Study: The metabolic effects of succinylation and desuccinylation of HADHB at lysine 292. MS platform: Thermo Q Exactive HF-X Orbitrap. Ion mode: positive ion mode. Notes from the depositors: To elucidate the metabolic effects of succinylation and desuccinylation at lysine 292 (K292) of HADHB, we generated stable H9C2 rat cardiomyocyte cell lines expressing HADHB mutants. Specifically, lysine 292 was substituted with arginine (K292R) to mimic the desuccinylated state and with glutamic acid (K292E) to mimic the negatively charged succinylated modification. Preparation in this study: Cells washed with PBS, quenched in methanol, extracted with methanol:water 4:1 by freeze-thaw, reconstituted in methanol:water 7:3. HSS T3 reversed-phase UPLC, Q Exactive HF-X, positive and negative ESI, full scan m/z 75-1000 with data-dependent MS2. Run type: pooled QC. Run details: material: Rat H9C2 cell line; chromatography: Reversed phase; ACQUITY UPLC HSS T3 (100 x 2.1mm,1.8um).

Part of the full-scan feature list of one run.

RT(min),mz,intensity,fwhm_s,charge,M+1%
6.98,110.3414,3.5e6,7,-,-
6.99,110.0912,8.3e6,6,-,-
6.99,83.8178,8.1e6,6,-,-
6.99,88.0776,7.0e6,8,-,-
6.99,512.4145,6.7e6,5,-,-
6.99,177.1118,6.1e6,6,-,-
6.99,121.0928,5.5e6,5,-,-
6.99,100.3196,4.3e6,4,-,-
6.99,229.2162,4.3e6,5,-,-
6.99,99.3316,3.9e6,7,-,-
6.99,99.3349,3.6e6,6,-,-
6.99,110.3378,3.2e6,7,-,-
7.00,404.3975,2.7e6,7,-,-
7.02,506.3183,6.2e6,10,-,-
7.02,80.0500,3.3e6,6,-,-
7.02,100.3229,3.2e6,5,-,-
7.02,620.5839,2.8e6,5,-,-
7.03,381.3408,5.5e6,7,-,-
7.04,464.3148,8.0e6,4,-,-
7.04,768.5901,4.0e6,13,-,-
7.04,510.3537,3.1e6,6,-,-
7.05,279.1589,3.1e6,3,-,-
7.05,104.1035,2.1e6,4,-,-
7.07,735.5663,8.9e6,10,-,-
7.07,532.3863,2.7e6,5,-,-
7.07,270.3146,2.3e6,8,-,-
7.07,406.3709,2.0e6,5,-,-
7.07,341.2684,1.5e6,7,-,-
7.07,116.0706,1.2e6,5,-,-
7.08,707.5329,5.5e6,6,-,-
7.08,783.5707,5.0e6,10,-,-
7.08,720.5513,3.9e6,6,1,49
7.08,780.5526,3.6e6,10,-,-
7.08,744.5561,3.5e6,7,-,-
7.08,747.5750,3.5e6,8,1,60
7.08,184.0729,3.0e6,7,-,-
7.08,757.5590,2.8e6,7,-,-
7.08,94.0656,2.8e6,9,-,-
7.08,342.3362,2.5e6,13,-,-
7.08,81.3935,1.8e6,7,-,-
7.08,84.5081,1.8e6,8,-,-
7.09,844.6752,6.3e6,9,-,-
7.09,763.6052,4.5e6,8,-,-
7.09,280.2491,4.4e6,4,-,-
7.09,772.5852,3.2e6,7,-,-
7.09,792.5836,2.7e6,7,1,50
7.09,767.5731,2.3e6,4,-,-
7.09,664.6096,1.4e6,6,-,-
7.09,121.0979,1.4e6,6,-,-
7.09,742.5754,1.4e6,6,-,-
7.09,733.6312,1.3e6,6,-,-
7.09,729.5844,1.3e6,4,-,-
7.09,84.2839,1.1e6,8,-,-
7.10,284.2956,2.8e6,5,-,-
7.10,834.5929,2.1e6,9,-,-
7.10,849.6238,1.8e6,11,-,-
7.10,795.6104,1.7e6,7,-,-
7.12,86.0969,3.6e6,23,-,-
7.12,373.2957,3.1e6,8,-,-
7.12,832.5776,2.0e6,4,-,-
7.12,340.3205,9.8e5,9,-,-
7.13,806.5761,7.5e6,4,1,45
7.13,146.1174,5.1e6,32,-,-
7.13,845.6777,3.2e6,9,-,-
7.13,754.5351,2.6e6,9,1,45
7.13,725.5395,2.3e6,8,-,-
7.13,813.6173,1.7e6,5,-,-
7.13,702.5412,1.4e6,5,-,-
7.13,760.6687,9.0e5,5,-,-
7.13,87.3984,7.3e5,3,-,-
7.14,366.3197,5.9e6,7,1,22
7.14,744.5888,2.5e6,5,-,-
7.14,717.5809,1.5e6,8,-,-
7.14,764.5572,1.4e6,3,-,-
7.14,898.6082,1.1e6,3,-,-
7.15,854.5797,3.2e6,5,1,77
7.15,695.4312,3.1e6,3,1,33
7.15,349.2951,2.1e6,7,-,-
7.15,739.4577,2.0e6,3,-,-
7.15,731.5346,1.5e6,6,-,-
7.17,767.5238,6.3e6,5,-,-
7.17,651.4107,5.2e6,4,1,31
7.17,771.4818,2.9e6,5,-,-
7.17,593.4129,1.2e6,5,-,-
7.18,607.3807,7.0e6,4,1,35
7.18,727.4640,4.9e6,4,1,34
7.18,743.4358,2.8e6,5,1,46
7.18,570.4589,2.0e6,3,-,-
7.18,75.3850,1.1e6,4,-,-
7.18,124.5969,1.1e6,3,-,-
7.18,327.2503,8.4e5,5,-,-
7.19,683.4307,9.2e6,5,1,44
7.19,519.3317,7.6e6,4,1,30
7.19,475.3050,7.2e6,4,-,-
7.19,563.3521,6.1e6,5,1,33
7.19,393.3203,6.1e6,4,1,22
7.19,655.3814,5.4e6,5,1,38
7.19,437.3460,5.4e6,4,1,26
7.19,699.4043,4.1e6,5,1,36
7.19,481.3748,2.9e6,3,-,-
7.19,482.4035,2.7e6,4,-,-
7.19,351.3221,2.6e6,10,-,-
7.19,526.4311,2.3e6,4,-,-
7.19,431.2771,2.2e6,4,-,-
7.19,438.3775,1.5e6,5,-,-
7.19,322.2954,1.4e6,5,-,-
7.19,662.4812,9.1e5,5,-,-
7.19,556.4402,8.5e5,5,-,-
7.19,75.3874,7.6e5,4,-,-
7.20,611.3529,6.2e6,5,1,33
7.20,485.3455,3.3e6,6,-,-
7.20,529.3727,1.9e6,5,-,-
7.20,397.2954,1.7e6,4,-,-
7.20,370.2961,1.2e6,3,-,-
7.20,618.4568,1.2e6,4,-,-
7.20,524.3680,1.0e6,6,-,-
7.20,316.2302,8.2e5,11,-,-
7.22,414.3189,9.2e6,5,-,-
7.22,463.3023,9.0e6,5,1,30
7.22,567.3276,5.4e6,5,-,-
7.22,523.3005,4.2e6,5,-,-
7.22,441.3235,3.7e6,5,1,34
7.22,419.2767,2.7e6,3,-,-
7.23,479.2791,2.0e6,5,-,-
7.23,577.3889,1.7e6,7,-,-
7.23,485.2884,1.6e6,3,-,-
7.24,417.3776,1.2e6,9,-,-
7.24,360.3609,1.2e6,11,-,-
7.25,459.3561,2.1e6,5,-,-
7.25,396.2722,8.2e5,5,-,-
7.27,284.2953,1.6e6,5,-,-
7.27,419.2601,8.4e5,3,-,-
7.28,806.5641,1.3e6,9,-,-
7.29,774.6009,9.3e5,11,-,-
7.29,438.3434,7.6e5,3,-,-
7.32,864.6282,1.7e6,5,1,57
7.32,604.4433,8.7e5,6,-,-
7.33,776.5670,7.9e6,4,1,39
7.33,734.5611,5.5e6,5,-,-
7.33,820.6012,3.7e6,4,1,46
7.33,797.5062,1.8e6,4,-,-
7.33,516.3915,1.0e6,5,-,-
7.33,725.5540,1.0e6,11,-,-
7.33,560.4139,9.6e5,5,-,-
7.33,825.5561,8.3e5,5,-,-
7.33,472.3656,7.6e5,5,-,-
7.34,709.4485,4.0e6,5,1,32
7.34,737.4974,3.0e6,4,1,46
7.34,753.4801,2.4e6,5,-,-
7.36,649.4514,9.7e6,5,1,35
7.36,693.4745,5.9e6,5,1,37
7.36,665.4202,5.2e6,5,1,35
7.36,127.1232,3.3e6,45,-,-
7.37,628.5018,9.8e5,4,-,-
7.38,621.3981,7.3e6,5,1,28
7.38,540.4496,2.6e6,4,1,32
7.38,584.4781,1.5e6,5,1,40
7.38,526.4302,1.0e6,6,-,-
7.38,128.1005,8.0e5,4,-,-
7.39,577.3739,9.2e6,5,1,33
7.39,495.3874,3.2e6,4,-,-
7.39,539.4179,9.9e5,4,-,-
7.40,451.3646,4.9e6,5,1,26
7.40,496.4203,3.4e6,5,1,31
7.40,336.3113,2.5e6,5,1,27
7.40,319.2852,2.0e6,5,-,-
7.40,431.3923,9.0e5,10,1,30
7.42,407.3378,9.6e6,5,1,23
7.42,445.2900,6.5e6,4,1,27
7.42,452.3960,4.1e6,4,1,21
7.42,401.2626,3.0e6,5,1,24
7.42,341.2650,2.3e6,5,1,18
7.42,408.3681,2.2e6,5,1,28
7.42,438.3772,1.4e6,6,1,23
7.42,482.4028,1.4e6,5,-,-
7.42,394.3521,8.1e5,5,-,-
7.44,503.3491,1.4e6,5,-,-
7.47,401.2914,8.1e5,11,1,19
7.47,358.3682,7.3e5,34,1,28
7.48,761.5825,3.0e6,13,-,-
7.48,759.5671,1.7e6,16,-,-
7.48,735.5771,9.9e5,7,-,-
7.51,124.0868,2.7e6,3,-,-
7.51,878.6343,1.6e6,3,1,51
7.52,839.5727,1.1e6,4,1,49
7.52,855.5434,9.8e5,4,1,39
7.53,790.5872,6.7e6,5,1,46
7.53,834.6076,3.1e6,5,1,54
7.53,767.4935,2.7e6,5,1,38
7.53,795.5383,2.3e6,4,-,-
7.53,811.5163,1.8e6,5,1,47
7.54,707.4925,6.7e6,4,1,42
7.54,751.5176,4.2e6,5,1,40
7.54,723.4671,3.6e6,5,1,38
7.54,704.5216,1.2e6,5,-,-
7.56,663.4622,9.2e6,5,1,37
7.56,679.4394,4.1e6,5,1,38
7.57,635.4160,5.4e6,5,1,37
7.57,642.5172,1.0e6,5,-,-
7.57,524.3686,7.4e5,16,-,-
